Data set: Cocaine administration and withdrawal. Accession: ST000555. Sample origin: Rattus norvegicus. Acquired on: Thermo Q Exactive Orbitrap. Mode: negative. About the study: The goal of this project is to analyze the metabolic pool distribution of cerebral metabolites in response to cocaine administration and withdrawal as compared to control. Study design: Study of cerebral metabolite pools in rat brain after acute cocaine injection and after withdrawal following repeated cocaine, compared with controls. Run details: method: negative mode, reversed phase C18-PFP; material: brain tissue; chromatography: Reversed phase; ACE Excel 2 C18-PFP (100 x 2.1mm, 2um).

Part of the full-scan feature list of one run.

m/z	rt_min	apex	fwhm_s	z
533.9	0.93	2.9e4	2	1
172.1	0.93	1.9e4	3	-
710.9	0.94	1.7e4	3	1
838.2	0.94	1.0e4	2	-
839.2	0.94	1.0e4	2	1
820.1	0.94	6.6e3	3	-
332.2	0.94	5.8e3	3	-
605.0	0.95	1.4e4	2	-
763.2	0.95	1.4e4	10	1
587.1	0.95	9.5e3	2	1
765.1	0.95	6.9e3	2	1
545.3	0.95	6.4e3	2	-
798.0	0.95	1.5e4	2	1
318.1	0.95	1.3e4	2	1
321.2	0.95	5.9e3	2	1
519.2	0.96	5.9e3	2	1
461.1	0.97	7.6e3	5	1
862.1	0.98	2.2e4	3	1
612.2	0.98	2.1e4	2	1
393.1	0.98	1.2e4	2	1
222.1	0.98	8.6e3	2	-
199.1	0.98	6.5e3	11	-
190.1	0.98	1.3e4	2	1
831.1	0.98	8.7e3	3	1
513.2	0.98	5.9e3	3	1
346.2	0.99	8.8e3	2	-
265.2	1.00	1.0e4	2	1
734.4	1.01	1.8e4	3	1
288.2	1.01	7.6e3	3	-
160.1	1.01	7.2e3	2	-
587.0	1.01	6.0e3	5	-
867.1	1.02	3.3e4	3	1
949.2	1.02	1.5e4	2	1
187.2	1.02	1.2e4	2	1
710.9	1.02	1.2e4	3	-
853.1	1.02	1.2e4	2	1
205.1	1.02	7.6e3	3	-
201.1	1.02	3.6e4	6	1
357.1	1.02	1.7e4	2	1
589.2	1.02	7.3e3	2	1
971.2	1.03	2.3e4	2	1
245.2	1.03	1.4e4	3	-
226.1	1.03	1.3e4	2	-
487.0	1.04	1.6e4	2	1
542.3	1.04	8.0e3	2	1
366.2	1.05	3.4e4	3	-
548.0	1.05	1.0e4	2	1
909.0	1.05	7.4e3	3	1
847.2	1.05	6.8e3	2	1
243.1	1.06	3.3e4	3	1
372.1	1.06	2.4e4	2	1
255.1	1.06	1.5e4	3	-
147.1	1.07	1.9e4	3	-
342.2	1.07	1.4e4	2	1
447.8	1.07	9.1e3	2	-
367.2	1.07	8.5e3	3	1
249.1	1.07	7.7e3	3	-
858.1	1.07	6.3e3	2	-
300.0	1.08	2.8e4	2	1
817.0	1.08	1.9e4	2	-
299.2	1.08	1.6e4	2	-
310.2	1.08	1.1e4	2	1
445.2	1.08	6.6e3	4	-
303.0	1.09	3.2e4	2	1
196.0	1.09	2.7e4	2	-
628.1	1.09	2.2e4	2	1
631.1	1.09	2.1e4	2	1
259.2	1.09	1.3e4	2	1
302.3	1.09	1.1e4	3	-
154.1	1.09	9.9e3	3	-
262.1	1.09	7.7e3	2	-
633.2	1.09	6.9e3	2	-
167.0	1.09	6.4e3	4	-
978.4	1.10	3.8e4	2	-
230.2	1.10	1.6e4	2	1
625.1	1.10	1.0e4	2	-
729.2	1.10	6.9e3	2	1
215.2	1.10	6.3e3	3	-
397.2	1.10	1.7e4	2	1
394.1	1.10	1.2e4	2	1
245.1	1.11	1.6e4	2	1
872.9	1.11	1.5e4	2	1
217.1	1.11	1.0e4	4	-
405.1	1.11	8.5e3	2	1
145.1	1.12	9.1e3	2	-
402.1	1.12	9.1e3	3	1
121.0	1.13	3.1e4	3	-
271.1	1.13	1.6e4	2	1
507.1	1.13	9.4e3	2	1
918.1	1.13	7.7e3	2	1
242.1	1.14	8.1e3	2	1
791.4	1.14	1.8e4	2	-
767.0	1.14	1.0e4	5	-
165.0	1.15	3.2e4	5	1
254.1	1.15	1.8e4	2	-
362.2	1.16	9.8e3	2	-
366.8	1.16	6.4e3	3	-
865.0	1.17	6.3e3	5	-
355.2	1.20	9.8e3	3	1
996.0	1.20	9.7e3	2	1
553.0	1.20	9.0e3	4	1
632.1	1.20	7.0e3	2	1
276.1	1.20	2.2e4	5	-
413.2	1.20	1.7e4	2	1
286.1	1.20	1.1e4	3	-
233.1	1.21	9.7e3	2	1
849.0	1.21	6.3e3	8	-
577.3	1.22	1.5e4	3	1
542.2	1.22	6.3e3	4	1
248.1	1.24	9.9e3	2	-
995.9	1.24	2.1e4	2	1
925.2	1.24	1.6e4	13	1
216.1	1.24	1.6e4	3	1
359.1	1.24	1.4e4	3	1
361.1	1.25	8.1e3	2	1
180.1	1.27	1.8e4	3	-
544.2	1.29	1.6e4	2	-
358.2	1.29	9.7e3	4	-
234.9	1.30	1.8e4	2	-
191.1	1.30	1.5e4	2	-
205.1	1.30	6.7e3	3	-
190.1	1.30	6.3e3	2	-
494.2	1.31	3.9e4	3	1
236.1	1.31	2.8e4	2	1
206.0	1.31	2.0e4	2	-
447.0	1.31	6.0e3	2	1
277.1	1.32	1.2e4	4	-
466.0	1.32	8.5e3	2	1
245.2	1.32	7.9e3	2	-
929.1	1.32	1.1e4	4	1
461.2	1.33	1.8e4	2	1
210.1	1.33	6.6e3	2	-
243.1	1.34	2.8e4	3	1
396.3	1.34	1.1e4	2	1
230.2	1.34	1.0e4	2	-
335.1	1.34	8.9e3	2	-
337.2	1.35	5.8e3	2	-
215.1	1.36	7.5e3	2	1
598.2	1.36	5.7e3	3	1
499.3	1.37	2.2e4	2	1
582.3	1.37	1.2e4	2	1
588.3	1.37	1.2e4	2	1
491.2	1.37	6.9e3	2	1
137.0	1.37	6.6e3	2	-
273.2	1.37	1.3e4	2	-
370.2	1.37	1.2e4	2	1
385.2	1.38	3.6e4	2	1
841.3	1.38	1.8e4	3	1
739.0	1.38	1.5e4	1	-
802.7	1.38	1.2e4	1	-
760.3	1.38	1.2e4	3	1
473.1	1.38	6.7e3	2	-
433.2	1.38	5.9e3	2	-
344.1	1.39	3.7e4	2	1
329.1	1.39	1.8e4	2	-
883.8	1.39	1.7e4	2	-
884.6	1.39	1.6e4	2	-
515.0	1.39	1.1e4	3	1
707.3	1.39	6.2e3	3	-
360.2	1.39	6.2e3	2	1
964.8	1.40	1.5e4	2	1
224.1	1.40	1.5e4	2	-
922.1	1.40	1.4e4	2	1
148.1	1.40	7.6e3	2	-
362.2	1.40	6.2e3	3	-
401.2	1.40	3.6e4	2	1
188.1	1.40	2.1e4	2	1
661.9	1.40	1.3e4	1	1
581.3	1.40	1.1e4	2	-
116.1	1.40	9.1e3	2	-
274.1	1.41	2.2e4	2	1
358.2	1.41	1.1e4	2	-
158.3	1.41	6.0e3	2	-
194.0	1.43	3.2e4	2	1
546.3	1.43	1.2e4	3	-
260.2	1.43	9.4e3	2	-
495.1	1.43	9.7e3	3	-
370.2	1.43	8.9e3	2	-
525.1	1.43	7.8e3	2	-
200.1	1.43	6.6e3	2	-
481.9	1.43	6.1e3	3	-
360.2	1.43	6.0e3	3	-
155.1	1.44	2.0e4	2	1
341.1	1.44	9.8e3	2	-
373.4	1.44	7.9e3	2	-
281.0	1.44	7.5e3	2	-
277.1	1.44	7.4e3	2	-
264.2	1.44	6.5e3	3	-
329.2	1.44	3.3e4	2	1
381.2	1.45	3.2e4	2	1
461.3	1.45	1.3e4	5	-
397.9	1.45	8.0e3	3	-
404.2	1.45	7.8e3	2	-
553.2	1.45	7.6e3	3	-
342.0	1.45	6.2e3	3	-
173.1	1.45	6.2e3	2	-
528.8	1.46	2.9e4	2	1
723.0	1.46	8.4e3	2	1
621.0	1.46	6.4e3	2	-
380.2	1.46	2.6e4	2	-
